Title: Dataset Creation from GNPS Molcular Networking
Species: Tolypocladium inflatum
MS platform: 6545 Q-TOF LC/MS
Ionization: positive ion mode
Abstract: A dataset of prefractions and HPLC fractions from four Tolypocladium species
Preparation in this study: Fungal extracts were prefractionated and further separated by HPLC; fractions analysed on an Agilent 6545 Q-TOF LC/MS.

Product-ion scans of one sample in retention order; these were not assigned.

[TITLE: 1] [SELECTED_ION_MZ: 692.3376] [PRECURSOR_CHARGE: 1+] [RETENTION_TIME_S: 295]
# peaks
- 89.0609   74
- 271.1187   25
- 272.1137   84
- 287.1645   59
- 421.1045   24
- 563.0415   58
- 613.3420   151
- 614.3590   24
- 622.1124   57
- 692.3409   999

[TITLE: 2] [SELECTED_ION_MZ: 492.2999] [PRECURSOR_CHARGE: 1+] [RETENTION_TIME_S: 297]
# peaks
- 89.0589   53
- 127.0331   49
- 192.0929   33
- 198.1305   17
- 265.8915   49
- 265.9143   19
- 293.1604   16
- 319.8508   13
- 432.1008   27
- 464.3115   36
- 475.9522   13
- 476.2737   11
- 477.2798   21
- 492.2998   999

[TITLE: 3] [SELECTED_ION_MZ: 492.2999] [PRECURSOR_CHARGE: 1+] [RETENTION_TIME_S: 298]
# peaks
- 73.0265   26
- 289.1873   33
- 311.1238   35
- 320.0988   19
- 329.1975   69
- 332.7631   38
- 335.2143   68
- 336.2101   59
- 343.2168   75
- 356.2173   32
- 357.2342   76
- 371.2452   143
- 375.1962   154
- 433.2449   85
- 436.2362   67
- 447.2263   103
- 448.9267   21
- 449.2765   72
- 455.0978   36
- 462.2568   55
- 463.2556   107
- 464.3051   280
- 465.3096   103
- 476.2671   63
- 477.2767   154
- 477.6530   26
- 479.2948   24
- 492.3008   999

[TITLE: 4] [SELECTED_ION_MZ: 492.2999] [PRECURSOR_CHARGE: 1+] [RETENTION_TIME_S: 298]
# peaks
- 148.0746   155
- 157.0881   591
- 183.1028   204
- 184.1107   530
- 185.1157   320
- 198.1268   538
- 227.1461   182
- 263.1140   284
- 300.1608   172
- 315.1834   506
- 316.1903   159
- 329.2026   194
- 343.2206   234
- 372.2461   234
- 418.2234   155
- 420.2056   156
- 429.2191   264
- 437.2353   218
- 445.2177   162
- 446.2289   228
- 447.2273   325
- 447.2575   162
- 460.2451   243
- 462.2549   355
- 463.2558   389
- 476.2705   908
- 477.2753   999
- 492.3001   213

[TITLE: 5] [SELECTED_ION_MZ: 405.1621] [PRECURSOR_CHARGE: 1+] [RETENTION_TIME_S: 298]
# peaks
- 89.0583   26
- 174.1256   44
- 175.0210   34
- 183.9688   45
- 199.1446   64
- 234.8622   67
- 291.8914   75
- 317.7472   63
- 341.2086   59
- 351.2963   61
- 378.1754   42
- 387.1271   58
- 405.1637   999

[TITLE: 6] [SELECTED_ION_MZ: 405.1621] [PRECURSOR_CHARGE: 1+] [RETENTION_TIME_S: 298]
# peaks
- 90.0898   345
- 126.9468   753
- 147.0696   839
- 158.0919   392
- 187.0836   177
- 189.0607   172
- 189.1152   448
- 190.0703   219
- 192.0827   239
- 229.1023   275
- 240.0876   422
- 259.7564   478
- 293.1129   186
- 308.8224   388
- 316.1502   160
- 320.1115   276
- 329.1635   402
- 334.1121   469
- 335.1150   191
- 346.8546   197
- 349.1738   638
- 361.1346   500
- 363.1485   630
- 375.1350   436
- 377.1714   999
- 378.1698   413
- 380.1696   403
- 389.1300   308

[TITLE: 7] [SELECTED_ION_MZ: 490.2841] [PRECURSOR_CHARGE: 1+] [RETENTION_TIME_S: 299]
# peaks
- 96.9281   393
- 107.0067   397
- 157.0889   277
- 182.0951   423
- 198.1282   245
- 214.1592   175
- 214.8713   215
- 282.0794   250
- 283.7761   226
- 316.2031   297
- 335.2112   376
- 344.2121   176
- 363.0650   177
- 401.2033   226
- 417.2290   180
- 419.2100   180
- 420.2063   374
- 434.2593   212
- 435.2624   302
- 448.2720   219
- 449.2812   250
- 450.2585   336
- 450.2885   258
- 460.2408   193
- 461.2496   164
- 462.2541   240
- 476.2710   999
- 477.2777   323

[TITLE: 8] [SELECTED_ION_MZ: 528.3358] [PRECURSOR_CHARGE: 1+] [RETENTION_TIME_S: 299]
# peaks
- 133.0833   414
- 146.0934   628
- 341.1826   495
- 356.0950   245
- 377.7429   203
- 392.8424   104
- 395.2447   76
- 472.2248   281
- 489.8970   210
- 511.4580   36
- 528.3370   999

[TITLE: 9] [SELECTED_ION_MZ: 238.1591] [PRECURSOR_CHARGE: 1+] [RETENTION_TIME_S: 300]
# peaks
- 57.0702   133
- 84.9585   157
- 89.0589   72
- 118.0627   188
- 180.0914   118
- 183.1155   600
- 185.1337   999
- 185.1635   95
- 185.1915   61
- 196.1160   345
- 197.0975   329
- 209.1318   732
- 211.0626   542
- 221.0696   457
- 238.1577   882

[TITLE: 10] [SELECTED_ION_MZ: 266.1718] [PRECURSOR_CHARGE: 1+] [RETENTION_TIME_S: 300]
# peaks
- 95.0845   464
- 143.0858   602
- 146.9323   277
- 158.9974   613
- 181.0964   500
- 197.1297   208
- 198.9291   367
- 204.8799   367
- 204.9137   40
- 222.9479   382
- 223.1008   999
- 224.1536   110
- 250.9112   360
- 251.1811   417

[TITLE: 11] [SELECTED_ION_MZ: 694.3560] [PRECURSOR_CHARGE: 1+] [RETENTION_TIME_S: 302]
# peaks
- 177.1104   370
- 208.1410   865
- 212.1347   489
- 265.1635   553
- 415.2547   172
- 559.1953   30
- 592.3608   205
- 600.0969   269
- 607.3262   254
- 614.7302   264
- 620.0837   127
- 628.6454   130
- 638.6198   483
- 643.9136   117
- 650.9722   348
- 654.4683   276
- 658.1993   357
- 662.0114   242
- 679.1450   75
- 694.3550   999

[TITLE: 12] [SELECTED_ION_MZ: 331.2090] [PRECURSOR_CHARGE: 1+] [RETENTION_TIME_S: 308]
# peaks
- 86.0673   178
- 134.0957   310
- 155.0826   613
- 165.0895   192
- 169.1005   280
- 183.1168   83
- 208.1103   211
- 209.1187   180
- 211.0579   125
- 215.0962   413
- 218.8694   88
- 227.1777   287
- 234.1428   296
- 238.1597   383
- 239.1851   237
- 243.1770   556
- 245.1906   138
- 257.9095   313
- 259.1720   205
- 269.1895   999
- 275.1641   403
- 283.8533   114
- 289.1756   139
- 290.1561   276
- 292.0977   234
- 300.8026   599
- 313.1764   523
- 315.1568   86

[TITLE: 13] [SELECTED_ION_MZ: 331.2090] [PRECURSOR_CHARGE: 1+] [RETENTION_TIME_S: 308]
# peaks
- 83.0505   224
- 84.9590   183
- 91.0557   999
- 92.9646   186
- 105.0331   174
- 105.0687   363
- 110.9063   108
- 119.0504   422
- 129.0692   195
- 130.0784   173
- 131.0870   228
- 132.0911   109
- 140.9290   64
- 145.0831   129
- 155.0835   92
- 156.0934   333
- 164.8724   168
- 170.1047   316
- 182.0722   216
- 188.8617   104
- 195.0806   212
- 217.0889   304
- 218.1085   155
- 218.8887   109
- 258.1274   112
- 259.1224   91
- 299.1523   145
- 301.1700   88

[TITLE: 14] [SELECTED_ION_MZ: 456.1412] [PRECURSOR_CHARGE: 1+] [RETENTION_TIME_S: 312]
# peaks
- 64.9767   165
- 69.0702   999
- 168.0988   698
- 241.0901   40
- 303.7446   453
- 304.1102   767

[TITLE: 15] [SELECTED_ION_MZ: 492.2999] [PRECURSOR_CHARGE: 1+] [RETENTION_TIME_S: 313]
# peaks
- 300.1329   11
- 335.2101   29
- 336.7824   14
- 350.1285   24
- 358.3979   21
- 403.2443   34
- 449.2693   38
- 464.2927   28
- 492.3018   999

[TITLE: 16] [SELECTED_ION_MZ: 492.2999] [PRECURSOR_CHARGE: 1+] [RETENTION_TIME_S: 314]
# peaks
- 134.0959   21
- 158.0938   80
- 162.0900   64
- 171.1044   58
- 185.1161   35
- 217.0850   19
- 224.1422   20
- 238.1545   40
- 258.1676   25
- 263.1522   47
- 273.0733   18
- 335.2104   114
- 371.2506   40
- 372.2516   36
- 418.2305   19
- 431.7209   23
- 436.2365   84
- 437.2413   68
- 445.2198   30
- 448.2728   23
- 459.2663   19
- 462.2557   141
- 464.3047   268
- 465.3102   74
- 474.2880   100
- 476.2924   48
- 477.2782   140
- 492.3011   999

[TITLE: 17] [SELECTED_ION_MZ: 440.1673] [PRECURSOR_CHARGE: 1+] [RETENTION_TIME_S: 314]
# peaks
- 155.0439   133
- 224.1535   61
- 245.1380   250
- 255.1393   43
- 280.1179   53
- 290.0947   190
- 295.1283   74
- 327.1276   76
- 341.1562   70
- 365.8044   171
- 369.1407   77
- 369.1611   15
- 371.2469   170
- 377.7834   26
- 380.8213   237
- 392.1418   30
- 394.8607   237
- 404.1510   74
- 412.1755   28
- 412.2539   94
- 415.1554   98
- 423.1566   185
- 424.1662   245
- 425.1734   71
- 425.7749   70
- 440.1698   999

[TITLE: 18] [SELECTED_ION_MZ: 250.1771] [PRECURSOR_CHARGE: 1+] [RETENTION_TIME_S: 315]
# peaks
- 55.0175   954
- 55.9391   77
- 91.0537   645
- 157.0952   149
- 187.8633   220
- 188.9116   260
- 190.8287   589
- 204.9036   263
- 211.1485   271
- 224.9037   504
- 232.8975   819
- 233.1173   432
- 237.1601   999

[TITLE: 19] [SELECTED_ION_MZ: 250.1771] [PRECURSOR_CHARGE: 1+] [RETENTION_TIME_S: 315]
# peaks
- 95.0869   710
- 118.9218   644
- 144.0815   839
- 160.9184   125
- 169.1001   233
- 187.8533   659
- 190.8234   283
- 196.0902   999
- 209.8727   254

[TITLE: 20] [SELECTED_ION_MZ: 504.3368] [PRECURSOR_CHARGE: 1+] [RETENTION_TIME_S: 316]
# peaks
- 73.0272   121
- 102.0446   111
- 103.0369   55
- 104.0434   81
- 112.8985   46
- 134.0972   197
- 158.0978   158
- 170.0960   58
- 174.1267   234
- 183.1013   152
- 198.1274   999
- 199.1310   277
- 235.1189   123
- 308.9046   132
- 331.2151   687
- 332.2204   243
- 333.2207   64
- 334.1506   53
- 347.2502   90
- 370.2048   43
- 420.1654   67
- 431.2427   83
- 435.0284   39
- 448.2832   117
- 449.2803   149
- 461.2871   55
- 486.3145   58
- 504.3394   51

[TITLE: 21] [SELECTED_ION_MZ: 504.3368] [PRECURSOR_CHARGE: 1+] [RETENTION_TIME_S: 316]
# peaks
- 94.0664   239
- 134.0960   425
- 144.0824   257
- 157.0890   141
- 158.0983   139
- 182.0941   105
- 186.9219   126
- 198.1272   999
- 199.1303   315
- 237.1280   92
- 240.1460   73
- 275.1569   134
- 290.7275   63
- 301.1682   67
- 305.9410   112
- 313.1667   90
- 315.1828   426
- 316.1944   334
- 317.1964   152
- 331.2162   489
- 332.2202   85
- 333.2256   189
- 339.1827   142
- 342.2095   88
- 355.2149   152
- 407.1157   157
- 419.2268   194
- 433.2506   62

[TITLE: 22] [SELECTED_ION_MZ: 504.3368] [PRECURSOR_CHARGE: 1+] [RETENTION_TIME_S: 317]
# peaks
- 89.0622   28
- 133.0853   103
- 135.0997   28
- 198.1320   36
- 310.3082   51
- 331.2140   290
- 333.2159   50
- 381.1918   121
- 417.7820   23
- 425.1496   26
- 445.2014   23
- 459.1046   85
- 460.8594   55
- 463.1865   45
- 468.8565   53
- 469.2223   31
- 486.7708   76
- 489.3095   37
- 489.7430   58
- 489.7814   98
- 504.3370   999

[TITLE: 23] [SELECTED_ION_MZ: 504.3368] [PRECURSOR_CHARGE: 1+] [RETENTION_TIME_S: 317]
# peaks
- 98.0963   103
- 99.0252   86
- 134.0953   117
- 158.0960   78
- 184.1074   99
- 198.1274   839
- 199.1307   136
- 201.1361   130
- 241.0473   55
- 297.1297   53
- 331.2181   999
- 332.2168   357
- 342.9773   63
- 349.2266   78
- 355.2155   39
- 356.2215   88
- 360.1693   126
- 433.2467   84
- 447.2365   58
- 489.3048   32
- 491.8085   40
- 504.3440   61

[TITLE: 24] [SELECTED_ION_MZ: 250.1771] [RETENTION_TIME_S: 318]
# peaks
- 81.0693   552
- 150.1018   214
- 153.0311   859
- 189.8716   261
- 196.9361   999
- 209.8733   259
- 212.1458   152

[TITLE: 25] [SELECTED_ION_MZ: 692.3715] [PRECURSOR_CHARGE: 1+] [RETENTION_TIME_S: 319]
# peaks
- 133.0836   177
- 163.0958   69
- 175.0792   154
- 445.1875   230
- 467.2831   254
- 528.2546   109
- 547.2492   200
- 589.3100   336
- 597.7897   151
- 605.3019   103
- 607.3007   97
- 613.3430   45
- 627.0377   336
- 627.1389   13
- 647.9155   100
- 649.3405   289
- 674.3914   34
- 679.3779   262
- 692.3680   999

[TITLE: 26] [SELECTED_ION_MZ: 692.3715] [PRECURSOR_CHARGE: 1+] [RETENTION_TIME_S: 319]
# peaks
- 89.1210   31
- 103.0402   122
- 165.0876   57
- 174.1298   83
- 284.1398   79
- 345.0657   36
- 371.2471   60
- 419.0986   216
- 503.2561   155
- 572.2806   93
- 572.3062   115
- 587.2917   247
- 589.3098   293
- 590.3170   80
- 592.9054   67
- 605.3054   999
- 606.2996   182
- 607.3147   151
- 613.3403   83
- 614.2910   89

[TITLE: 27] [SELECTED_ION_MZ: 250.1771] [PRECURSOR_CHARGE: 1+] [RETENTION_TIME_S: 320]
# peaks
- 88.0261   679
- 102.0926   678
- 142.9051   314
- 156.0889   366
- 165.0689   778
- 167.0865   496
- 169.1016   907
- 179.0832   999
- 219.1180   316

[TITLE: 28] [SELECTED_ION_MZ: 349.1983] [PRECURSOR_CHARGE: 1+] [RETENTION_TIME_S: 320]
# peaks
- 53.0378   999
- 85.0646   460
- 90.9776   422
- 93.0686   331
- 123.0765   321
- 153.0897   616
- 160.1189   136
- 180.0123   263
- 197.1347   343
- 199.1449   249
- 201.1266   712
- 203.1792   184
- 217.1599   598
- 241.1936   477
- 248.1173   512
- 270.1958   265
- 285.1835   429
- 304.8355   294
- 305.1916   890
- 305.8104   55
- 306.7926   225
- 315.8976   95
- 332.8617   464
- 336.1494   205

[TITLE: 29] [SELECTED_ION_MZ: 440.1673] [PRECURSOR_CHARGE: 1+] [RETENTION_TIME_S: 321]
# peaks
- 59.0513   220
- 163.1108   313
- 223.0580   208
- 250.0699   271
- 318.2119   68
- 321.1178   72
- 349.2206   66
- 361.1198   32
- 369.2066   79
- 369.8076   164
- 392.1436   387
- 403.1843   110
- 405.1372   24
- 425.1886   44
- 425.9712   49
- 440.1723   999

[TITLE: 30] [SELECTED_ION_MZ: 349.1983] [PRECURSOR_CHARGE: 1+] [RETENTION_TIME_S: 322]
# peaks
- 89.0587   289
- 121.0990   587
- 123.0805   250
- 151.0766   612
- 170.8675   640
- 173.0966   358
- 185.1305   999
- 189.1277   361
- 190.0946   243
- 221.0793   272
- 226.8778   379
- 228.8618   112
- 235.8691   585
- 241.1928   149
- 245.1844   590
- 255.2115   452
- 259.2029   485
- 260.1432   90
- 262.8056   421
- 268.1790   545
- 285.1781   402
- 302.9093   130
- 321.1434   316
- 322.1320   229
- 333.2062   194
- 334.1787   246

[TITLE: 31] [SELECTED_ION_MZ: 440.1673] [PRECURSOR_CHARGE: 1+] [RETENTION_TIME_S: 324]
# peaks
- 164.9910   40
- 165.8760   219
- 203.8102   908
- 203.8757   34
- 234.8171   999

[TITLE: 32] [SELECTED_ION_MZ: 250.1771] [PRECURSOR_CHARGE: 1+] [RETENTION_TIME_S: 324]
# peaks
- 71.0712   999
- 148.0828   556
- 153.0657   139
- 171.8589   557
- 177.0522   500
- 189.9086   238
- 190.8284   282
- 209.0631   189
- 238.1211   340

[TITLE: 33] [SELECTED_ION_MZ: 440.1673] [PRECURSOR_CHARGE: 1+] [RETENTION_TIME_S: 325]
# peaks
- 59.0491   367
- 164.0330   254
- 177.0409   153
- 192.0264   187
- 238.1317   52
- 255.1344   56
- 270.1115   69
- 273.0733   115
- 281.1139   85
- 290.0991   69
- 292.1203   56
- 292.2692   44
- 310.1210   79
- 312.1292   133
- 322.0338   243
- 339.8373   86
- 340.1128   166
- 341.0841   81
- 354.1292   139
- 368.8050   84
- 369.1435   112
- 378.1355   159
- 378.8245   48
- 396.1841   46
- 397.1958   114
- 407.1699   90
- 424.9947   78
- 440.1701   999

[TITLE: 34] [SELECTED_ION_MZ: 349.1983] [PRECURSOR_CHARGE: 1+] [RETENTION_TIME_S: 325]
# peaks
- 125.0959   651
- 133.1014   466
- 151.0732   259
- 178.0829   230
- 205.1182   287
- 214.9174   379
- 215.1437   141
- 244.1270   435
- 244.2131   189
- 258.1924   514
- 259.2054   450
- 260.2052   401
- 265.1049   334
- 280.2056   50
- 280.6943   86
- 285.1469   149
- 289.1826   201
- 306.9514   443
- 333.2093   999

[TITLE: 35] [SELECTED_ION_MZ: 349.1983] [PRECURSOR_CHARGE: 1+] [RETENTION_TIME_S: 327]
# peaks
- 66.0089   882
- 95.0505   999
- 110.9753   292
- 111.0798   610
- 119.0850   810
- 122.1033   898
- 146.1033   667
- 149.0056   538
- 156.0793   664
- 159.0793   285
- 173.1320   94
- 184.1148   237
- 185.0965   682
- 187.1516   532
- 198.1355   258
- 199.1490   96
- 224.8908   233
- 225.0923   593
- 239.0238   87
- 248.8410   678
- 295.2163   41
- 307.6741   257

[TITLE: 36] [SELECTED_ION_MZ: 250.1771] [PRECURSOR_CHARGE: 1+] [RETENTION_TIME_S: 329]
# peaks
- 79.0539   221
- 140.0636   131
- 146.0896   449
- 160.9141   194
- 165.0710   531
- 168.0914   999
- 168.1209   95
- 168.9224   686
- 197.1146   200

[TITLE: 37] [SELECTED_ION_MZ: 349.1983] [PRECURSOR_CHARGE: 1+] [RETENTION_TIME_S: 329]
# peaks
- 55.0547   520
- 79.0562   539
- 83.0480   559
- 91.0529   999
- 93.0710   500
- 100.9905   853
- 105.0716   334
- 107.0838   550
- 108.0913   335
- 121.1026   88
- 127.8875   98
- 128.9144   663
- 146.1039   718
- 149.0580   983
- 153.9870   400
- 183.1164   239
- 195.0989   419
- 199.1494   124
- 199.2182   48
- 205.1233   424

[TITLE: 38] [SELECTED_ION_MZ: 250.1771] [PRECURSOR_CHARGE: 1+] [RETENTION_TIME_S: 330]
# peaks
- 95.0463   75
- 127.9053   150
- 132.0826   297
- 134.0313   996
- 164.0813   203
- 169.9972   213
- 174.1265   603
- 176.1420   895
- 188.0967   387
- 195.0273   214
- 196.1256   172
- 198.1276   373
- 201.0323   119
- 207.0720   177
- 212.8298   528
- 213.8693   160
- 214.1600   286
- 217.1242   999
- 217.1644   75
- 232.9005   431
- 234.9354   195
- 237.1311   247
- 237.1588   379
- 250.1797   639

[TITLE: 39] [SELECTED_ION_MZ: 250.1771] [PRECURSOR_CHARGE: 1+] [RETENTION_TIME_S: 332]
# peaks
- 71.9301   186
- 79.0193   305
- 102.9445   458
- 116.8727   520
- 118.0645   989
- 134.8896   272
- 142.9210   56
- 144.9198   490
- 153.0715   999
- 181.0669   562
- 191.7943   91
- 197.0954   115
- 210.1263   568

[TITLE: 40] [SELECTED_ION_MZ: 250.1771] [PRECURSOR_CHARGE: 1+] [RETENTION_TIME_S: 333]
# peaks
- 79.0551   472
- 104.1056   999
- 121.1007   641
- 159.0822   347
- 172.9292   228
- 174.9374   780
- 182.0685   647
- 200.9250   905
- 204.8304   657
- 204.8593   43
- 206.9342   751
- 210.9015   222
- 224.8672   243
- 233.8604   717
- 250.1748   726

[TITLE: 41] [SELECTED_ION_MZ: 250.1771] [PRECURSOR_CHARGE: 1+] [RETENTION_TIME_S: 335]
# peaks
- 57.0686   397
- 95.0841   895
- 104.1053   223
- 136.0614   628
- 149.1324   334
- 194.1073   918
- 194.1367   44
- 195.0806   435
- 195.1153   139
- 196.9676   140
- 210.8731   999
- 210.9727   628
- 232.8970   360
- 234.1857   199
- 237.1252   320

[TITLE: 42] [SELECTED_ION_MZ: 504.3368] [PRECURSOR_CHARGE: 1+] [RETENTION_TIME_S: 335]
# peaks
- 99.0431   61
- 103.0371   40
- 163.0973   106
- 163.1474   61
- 174.1284   999
- 175.1291   42
- 176.1329   35
- 184.1105   46
- 331.2180   32
- 347.2509   122
- 348.2490   53
- 376.9735   70
- 465.2177   64
- 477.9787   33

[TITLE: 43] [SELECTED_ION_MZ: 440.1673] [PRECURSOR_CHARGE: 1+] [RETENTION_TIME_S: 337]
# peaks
- 52.9994   225
- 67.0025   213
- 173.0226   192
- 173.0959   109
- 230.0766   92
- 249.8091   318
- 274.1423   77
- 278.0887   321
- 278.8088   241
- 279.1535   100
- 282.0760   327
- 301.1395   97
- 323.1275   104
- 329.2023   234
- 357.1947   999
- 358.1473   42
- 398.1666   154

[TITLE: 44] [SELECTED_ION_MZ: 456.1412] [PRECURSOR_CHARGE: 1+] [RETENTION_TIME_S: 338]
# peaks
- 82.9590   74
- 106.0648   999
- 121.1029   315
- 123.0491   653
- 135.0767   234
- 135.0913   34
- 143.0738   122
- 158.0936   420
- 172.0734   335
- 292.8089   331

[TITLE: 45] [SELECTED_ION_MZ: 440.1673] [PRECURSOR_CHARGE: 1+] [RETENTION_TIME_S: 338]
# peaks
- 103.0374   21
- 165.0537   25
- 177.0403   122
- 177.0777   33
- 187.0163   31
- 188.0777   21
- 199.1082   71
- 202.0474   29
- 216.0647   58
- 223.1064   67
- 228.0572   21
- 236.1021   21
- 290.0993   58
- 292.1159   27
- 295.1180   24
- 311.1263   104
- 321.1133   21
- 323.0613   50
- 323.1245   47
- 327.1407   52
- 343.1179   34
- 354.1303   125
- 355.1343   49
- 386.8546   23
- 397.1609   21
- 422.1555   46
- 424.1736   27
- 440.1697   999

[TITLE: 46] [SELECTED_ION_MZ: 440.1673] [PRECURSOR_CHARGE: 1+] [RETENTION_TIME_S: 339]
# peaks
- 73.0834   733
- 74.0586   395
- 74.0817   36
- 145.0258   492
- 147.0404   999
- 153.0015   605
- 197.0625   639
- 203.8110   166
- 251.1807   710
- 255.1568   276
- 271.1260   341
- 273.3114   125
- 286.1452   129
- 287.1483   597
- 339.1790   649

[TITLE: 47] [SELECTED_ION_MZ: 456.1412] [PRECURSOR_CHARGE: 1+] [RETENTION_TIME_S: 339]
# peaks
- 98.0583   828
- 126.0703   225
- 163.1134   130
- 183.1167   462
- 184.1230   304
- 195.8925   816
- 212.8795   299
- 243.1790   40
- 291.8202   782
- 319.1557   999
- 326.9704   437
- 335.2096   341
- 440.2446   45

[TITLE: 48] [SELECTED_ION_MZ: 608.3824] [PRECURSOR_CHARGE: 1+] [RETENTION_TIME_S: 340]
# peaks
- 83.0477   350
- 89.0598   999
- 113.0610   97
- 134.0914   302
- 151.0846   72
- 178.8950   71
- 260.1713   96
- 321.9769   107
- 389.2299   352
- 428.0818   132
- 438.2345   49
- 469.6920   444
- 512.9841   60

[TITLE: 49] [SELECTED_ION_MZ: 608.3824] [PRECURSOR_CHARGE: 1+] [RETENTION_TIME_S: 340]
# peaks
- 55.0556   748
- 64.9775   999
- 89.0590   894
- 110.0706   995
- 334.1015   312
- 391.2069   84

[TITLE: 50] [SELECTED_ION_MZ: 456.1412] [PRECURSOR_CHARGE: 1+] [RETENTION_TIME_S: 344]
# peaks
- 60.0564   157
- 87.0465   45
- 89.0617   62
- 103.0397   265
- 103.0679   12
- 133.0835   285
- 212.1293   210
- 306.9075   175
- 313.0919   296
- 315.9503   48
- 359.6651   117
- 410.9699   138
- 440.8933   358
- 441.2343   102
- 456.1396   999

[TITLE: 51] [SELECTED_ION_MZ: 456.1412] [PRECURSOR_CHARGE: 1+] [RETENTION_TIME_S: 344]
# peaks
- 58.9608   999
- 73.0295   394
- 146.0945   258
- 159.1135   226
- 237.1139   383
- 243.7270   34
- 257.8225   384
- 288.1011   122
- 393.1330   184
